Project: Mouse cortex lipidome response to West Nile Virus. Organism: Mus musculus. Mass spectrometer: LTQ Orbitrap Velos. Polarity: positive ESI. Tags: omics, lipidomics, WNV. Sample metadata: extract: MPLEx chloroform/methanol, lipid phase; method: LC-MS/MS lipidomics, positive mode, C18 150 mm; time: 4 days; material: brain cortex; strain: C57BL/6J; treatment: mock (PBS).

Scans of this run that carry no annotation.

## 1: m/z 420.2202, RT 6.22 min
mass Abundance
402.2288 100
249.0666 57
375.2569 24
403.2290 5
388.2381 4
172.1073 4
235.0536 4
357.2245 4
337.1878 3
248.1021 3
247.0975 2
171.1666 1
385.3011 1

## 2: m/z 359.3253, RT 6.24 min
mass Abundance
341.3336 100
342.2202 87
185.1880 44
294.1904 31
150.0754 22
292.7020 20
211.1340 20
206.1014 19
227.1309 16
312.2833 16
208.1058 15
171.1987 14
293.3339 13
311.1071 12
305.1817 12
168.1848 11
181.9570 11
291.1369 9
187.1482 9
323.0232 9
235.1282 8
324.1189 8
306.2223 7
112.0521 6
213.1164 6
230.9259 6
95.1159 6
343.2349 5
261.1113 5
186.0176 5
188.0236 5
297.7155 5
157.1198 5
197.2068 4
325.2922 4
299.0442 4

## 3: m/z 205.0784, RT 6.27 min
mass Abundance
163.9922 100
187.0556 90
177.1408 72
167.1409 20
149.0818 11
158.9969 8
121.0086 6
145.1693 5
143.0883 4

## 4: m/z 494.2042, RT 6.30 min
mass Abundance
393.0848 100
337.0191 13
164.9027 8
168.1740 8
107.0844 7
393.1880 7
151.0005 7
201.2407 6
156.1418 6
127.9948 6
225.7530 6
338.3650 6
145.0261 5

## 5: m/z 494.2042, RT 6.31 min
mass Abundance
449.1842 100
476.4192 37
475.4840 15
477.3984 14
448.5353 10
459.3450 9
462.4969 7
338.3251 5
434.1911 5
435.4423 4
458.2253 4
294.1719 3
461.4484 3
436.2003 3
278.2941 3
431.2964 3
309.3178 3
323.2719 2
361.2692 2
341.3423 2
364.2989 2
423.2892 2
292.2904 2
414.3549 2
280.1787 2
166.9061 2
413.2109 2
304.1879 2
488.5514 2
390.4424 2
450.3587 2
393.1523 2
304.9849 1
366.3608 1
306.2440 1
347.1101 1

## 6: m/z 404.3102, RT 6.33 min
mass Abundance
386.1982 100
233.0835 66
234.0869 49
387.1809 47
247.0990 40
321.1357 28
375.2019 23
259.2051 16
277.2145 16
261.1135 13
221.1092 12
172.1336 11
206.0735 11
220.0879 10
369.1707 10
370.1553 9
241.1939 9
404.3119 8
276.2315 8
185.1266 7
304.1111 7
193.1225 7
157.1321 6
170.1177 6
294.2417 6
248.0830 5
175.1466 5
95.0853 5
155.1047 4
245.1070 4
218.0708 4
357.1987 4
210.1481 4
109.1014 4
161.1314 4
135.0793 4

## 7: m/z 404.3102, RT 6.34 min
mass Abundance
359.1887 100
386.1907 48
276.1701 31
294.2082 26
387.1543 19
228.1213 16
341.1506 12
233.0333 12
233.9908 11
246.9732 9
172.0652 9
212.1206 7
375.1431 7
185.1046 6
321.1469 5
261.1606 4
312.3061 3
274.2432 3
360.1646 2
323.3616 2
346.1132 2
357.6839 2
340.3311 2
214.0924 2
259.2610 2
210.1786 2
241.0817 1
156.9011 1
276.8608 1
292.2051 1
267.1228 1

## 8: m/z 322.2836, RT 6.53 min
mass Abundance
305.1887 100
304.2256 38
287.2422 11
292.1109 9
170.1175 9
221.1191 7
122.9343 6
208.8451 5
152.1677 4
261.9478 4
277.0143 4
278.0852 4
276.3154 3
224.0690 3
156.1001 3
278.9414 3
290.1750 3
133.1278 3
218.1888 3
234.1746 3
189.9259 3
150.0610 2
146.9680 2
222.0866 2
229.1323 2
231.1400 2
265.1890 2

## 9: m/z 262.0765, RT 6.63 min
mass Abundance
262.0774 100
178.0203 15
196.0310 1
243.2104 1
244.2132 1
135.1163 1

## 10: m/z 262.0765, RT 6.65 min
mass Abundance
177.9378 100
244.0928 50
243.1431 34
245.1932 11
163.1093 9
150.0472 7
177.1070 5
149.0691 5
201.1295 5
176.0426 4
114.1288 4
192.0747 3
217.1539 3
175.1462 3
164.1332 2
147.0930 2
179.1046 2
224.0064 2
234.0529 2
111.1030 2
230.0151 2
220.1545 2
233.2661 2
83.0988 2
174.1053 1
135.1277 1
202.0548 1
121.0536 1
120.0255 1
145.0766 1
113.0412 1

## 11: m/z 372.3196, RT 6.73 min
mass Abundance
354.2523 100
334.2235 93
327.1877 93
309.2472 83
296.3043 65
356.0975 54
314.1166 44
355.4317 38
260.2009 36
242.1872 35
259.1624 30
254.1617 25
336.2583 21
129.0789 15
147.0755 14
186.2012 12
241.1570 12
287.0652 11
344.3604 11
308.1052 11
130.0633 11
181.1308 9
325.2612 9
352.3324 8
201.1534 7
221.0366 7
340.1940 7
337.2073 6
197.1305 6
183.0956 6
223.0906 6
275.2580 6
301.0529 6
307.2798 6
195.9606 5
312.1778 5

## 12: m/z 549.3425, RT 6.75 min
mass Abundance
238.0685 100
531.4004 36
240.0698 23
517.4144 12
502.4728 9
532.4899 9
378.2870 8
513.4293 8
491.0930 7
336.2362 6
514.2791 6
380.8665 6
421.4402 5
392.3693 5
516.3693 4
294.3428 4
489.3963 4
473.0833 4
440.1766 4
487.3221 4
360.1854 4
319.0633 4
512.1130 4
540.4183 4
332.3088 4
505.5567 3
503.3720 3
462.4846 3
541.1524 3
405.9721 3
356.3073 3
511.3116 3
492.7458 3
519.4184 3
485.4908 3
431.2699 3

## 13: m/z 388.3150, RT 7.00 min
mass Abundance
305.1408 100
334.2037 77
371.1615 50
370.2684 50
352.2412 50
371.1977 39
163.0751 31
221.1094 30
350.2304 24
206.0725 24
183.1493 22
106.8521 21
328.8372 20
95.0179 18
261.0641 17
338.0261 17
154.1561 16

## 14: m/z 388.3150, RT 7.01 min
mass Abundance
343.1169 100
371.1819 65
370.2727 33
388.3148 32
325.2466 29
163.0079 25
352.1534 22
305.2014 19
278.7870 13
356.3335 11
296.2065 10
311.2805 9
302.9378 9
238.2343 8
334.2431 8
258.1035 8
307.1360 7
215.0968 7
328.3532 7
227.2049 6
359.1943 6
306.2833 6
224.1525 5
193.1907 5
257.3140 5
206.9536 5
269.1647 5
243.1107 4
345.1605 4
195.0587 4
276.2752 4
350.1622 4
196.0339 4
304.0471 4
270.1215 4
330.2894 4

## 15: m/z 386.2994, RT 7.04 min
mass Abundance
276.2557 100
341.2588 66
323.2237 66
294.2400 60
368.3170 48
369.1971 37
275.2147 32
350.3123 21
328.8088 11
354.1874 9
306.2037 8
339.1772 8
256.3242 8
293.2344 8
327.1889 6
242.2314 5
300.9657 5
269.1050 4
309.2913 4
313.1681 4
239.2190 3
277.0727 3
181.8975 3
238.1098 3
185.0553 3
246.1428 3
216.2049 3
150.1132 3
355.1163 3
330.2004 2
370.2765 2
332.2158 2
203.1552 2
213.1100 2
289.1419 2
266.1197 2

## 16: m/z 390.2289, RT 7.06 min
mass Abundance
373.2121 100
307.1725 79
345.2559 32
372.2749 19
260.2859 14
263.2201 12
206.0721 12
327.1942 9
295.2692 8
170.1654 5
355.3424 5
330.1865 5
358.2996 5
187.2260 5
313.3607 3
113.0593 3
334.2802 3
165.8925 3
346.0703 3
344.3606 2
203.0703 2
304.2943 2
140.0657 2
302.1185 2
146.0003 2
309.1967 2
155.9953 2
306.3738 2
357.4405 1
354.2288 1
251.2289 1
215.1920 1
169.1105 1
268.9714 1
375.2874 1
143.9430 1

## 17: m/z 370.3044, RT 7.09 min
mass Abundance
334.2455 100
325.1941 33
352.3332 19
294.3279 17
312.2366 16
353.3168 13
338.2945 9
307.2038 7
282.1173 6
328.2823 5
270.0555 4
284.9186 3
180.0928 3
335.2770 3
264.8684 3
241.0737 2
247.2391 2
293.2557 2
212.0082 2
253.0896 2
337.6898 2
209.1043 2
227.2116 2
329.0916 2
271.2209 2
222.2283 2
208.0549 1
289.1581 1
231.2443 1
296.2128 1
158.1201 1
291.3214 1
220.0627 1
306.3418 1
173.1236 1
292.2144 1

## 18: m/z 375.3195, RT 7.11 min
mass Abundance
330.2466 100
357.2739 22
343.2253 12
221.1920 9
312.3302 8
310.1573 7
294.2888 6
202.1671 5
358.2999 5
215.2180 3
256.9065 3
233.2140 3
223.1989 3
278.2537 3
155.1130 3
325.2085 2
261.0559 2
331.0949 2
277.1865 2
259.0388 2
158.1265 2
246.9336 2
198.1118 1
340.1955 1
273.2199 1
111.1329 1
195.0363 1
249.0406 1
302.1848 1
217.2565 1
281.1088 1
139.0738 1
129.0361 1

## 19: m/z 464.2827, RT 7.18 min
mass Abundance
447.2869 100
446.3561 87
419.2053 57
334.2456 50
428.1718 29
113.0351 22
401.3216 20
432.4717 15
406.3457 13
157.0590 12
99.0232 12
404.1431 11
405.3553 11
137.0641 10
114.8425 9
350.3263 9
269.0690 9
426.1410 8
97.0519 8
277.2716 7
293.2502 7
195.8495 7
413.4008 7
123.0436 7
456.7206 7
420.1114 7
336.3290 7
411.1427 6
279.3513 6
374.1889 6
276.1462 6
417.3525 6
174.9753 5
220.0222 5
368.2356 5
290.0841 5

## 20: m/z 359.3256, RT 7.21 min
mass Abundance
210.0734 100
342.2096 87
296.2371 70
185.0612 56
341.2379 42
294.2218 33
211.1874 28
278.2046 17
293.2190 14
311.2255 13
314.2642 13
312.3078 13
193.0691 11
277.2487 9
295.2991 7
168.1362 6
324.3479 6
261.2699 3
292.1824 3
276.3479 3
203.0900 2
139.1429 2
224.1605 2
310.3557 2
152.1585 2
182.1312 2
240.2341 2
122.1118 2
313.2662 1
157.1137 1
202.1959 1
243.1935 1
196.1899 1
224.9946 1
169.0535 1

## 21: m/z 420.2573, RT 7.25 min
mass Abundance
267.2062 100
215.1274 45
220.0882 24
222.0854 14
143.0695 12
183.1001 11
222.1014 10
249.0949 8
154.0407 8
263.1125 8
366.4014 5
200.0523 5
317.1960 5
187.8215 5
124.1158 5
348.2483 4
228.2402 4
94.9567 4
152.1538 4
112.0237 4

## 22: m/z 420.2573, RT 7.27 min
mass Abundance
215.0740 100
375.2190 93
402.3147 18
403.2497 16
267.1588 10
276.2084 10
357.2970 8
312.2524 7
374.2798 6
275.1342 5
310.2733 4
343.0876 4
294.2961 4
291.1508 3
385.1512 3
335.2262 3
360.2929 3
249.1893 3
411.6570 2
263.2000 2
389.2756 2
127.0900 2
111.0786 2
356.0895 2
171.1285 2
183.1451 2
384.1622 2
412.4358 1
327.6991 1
376.1635 1
377.9434 1
220.1380 1
244.9728 1
222.1667 1
268.1886 1
216.0114 1

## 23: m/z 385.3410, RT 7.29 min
mass Abundance
367.2345 100
368.1856 34
312.2321 18
340.2552 17
294.3174 14
255.1695 12
322.2913 12
97.0602 11
325.0830 9
304.2617 9
341.3108 9
349.3025 7
339.3241 7
259.2795 7
221.0566 6
317.2604 6
273.1728 6
99.0695 5
191.1356 5
181.1919 5
293.2059 5
299.3044 5
346.8874 5
302.1840 4
357.2563 4
327.1931 4
335.2685 4
303.2919 4
343.1063 4
109.1059 4
283.2219 4
227.2451 3
261.2421 3
182.1327 3
219.1893 3
169.0305 3

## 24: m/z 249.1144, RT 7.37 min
mass Abundance
231.2221 100
220.1386 86
221.1487 43
179.1823 24
208.0133 21
232.1142 19
147.1692 18
151.9951 18
189.1979 17
207.1822 15
149.1790 14
139.0407 14
164.0265 12
213.1782 9
191.0546 9
218.0863 6
173.0030 6
157.0313 5
171.1381 5
217.1138 4
165.1365 4
135.1609 3
206.0951 3
184.1618 2

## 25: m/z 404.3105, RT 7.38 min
mass Abundance
372.1819 100
321.1744 48
387.2158 26
386.2008 24
247.0986 24
211.1327 23
261.1149 23
221.1100 22
220.0876 21
277.2160 19
168.1008 18
206.0717 16
185.1279 16
350.1702 12
185.0503 12
123.0796 12
164.9098 11
302.1714 11
104.9678 10
105.0196 10
106.8561 9
174.0713 9
96.1057 8
96.1023 8

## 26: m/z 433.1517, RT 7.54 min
mass Abundance
320.8979 100
377.0627 98
322.8774 48
279.0862 38
244.9606 13
215.0597 13
415.2226 12
261.0981 11
222.9891 11
335.1369 11
318.8934 9
210.8974 6
262.1041 5
247.0180 3
388.3522 3
414.2203 3
208.9685 3
159.0254 3
248.0619 2
375.2676 2
416.2741 2
193.1110 2
398.3906 1
147.0571 1
99.1119 1
187.0563 1
204.9805 1
227.0790 1
377.8198 1
373.1988 1
321.8079 1
213.0450 1

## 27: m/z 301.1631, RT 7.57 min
mass Abundance
273.1120 100
269.1164 83
184.8889 58
240.2316 54
286.1196 41
182.0255 32
238.1012 30
118.9984 29
165.8588 28
161.8910 26
176.1484 24
101.8772 22

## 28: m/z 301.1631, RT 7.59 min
mass Abundance
283.2740 100
269.2566 22
284.1793 19
185.1854 15
255.1002 14
209.1219 14
231.1559 12
238.1047 10
260.0544 9
256.8998 9
140.9169 8
241.0999 8
259.0837 7
273.1982 7
216.1967 7
243.1256 5
151.1277 5
193.1420 5
175.0270 5
237.0279 4
248.0667 4
173.0275 3
230.1494 3
191.0824 2

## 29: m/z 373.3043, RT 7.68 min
mass Abundance
329.2022 100
211.1538 61
311.2167 47
356.2169 36
210.1004 30
357.0620 28
193.1667 26
194.1408 19
225.1620 15
289.0067 12
214.0268 11
293.2620 10
228.1599 10
206.0108 9
169.1200 9
310.3325 9
256.2304 7
316.1255 7
202.0865 7
248.1240 6
314.0235 6
326.2324 6
328.2881 6
358.0692 6
330.1232 5
155.0050 5
198.0952 5
155.9929 5
187.0392 5
335.0934 5
183.1313 5
268.3259 5
203.2372 5
250.1953 4
181.1993 4
230.1952 4

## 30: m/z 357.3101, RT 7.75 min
mass Abundance
312.1541 100
294.1646 87
172.0289 67
212.0860 23
339.1973 20
239.1475 16
276.1236 15
245.1493 9
114.9565 5
321.1924 4
170.1081 3
155.0690 3
340.2050 3
277.2005 3
259.2254 3
292.2246 2
168.1670 2
227.0753 2
204.0952 1
313.0629 1
244.1810 1
325.1313 1
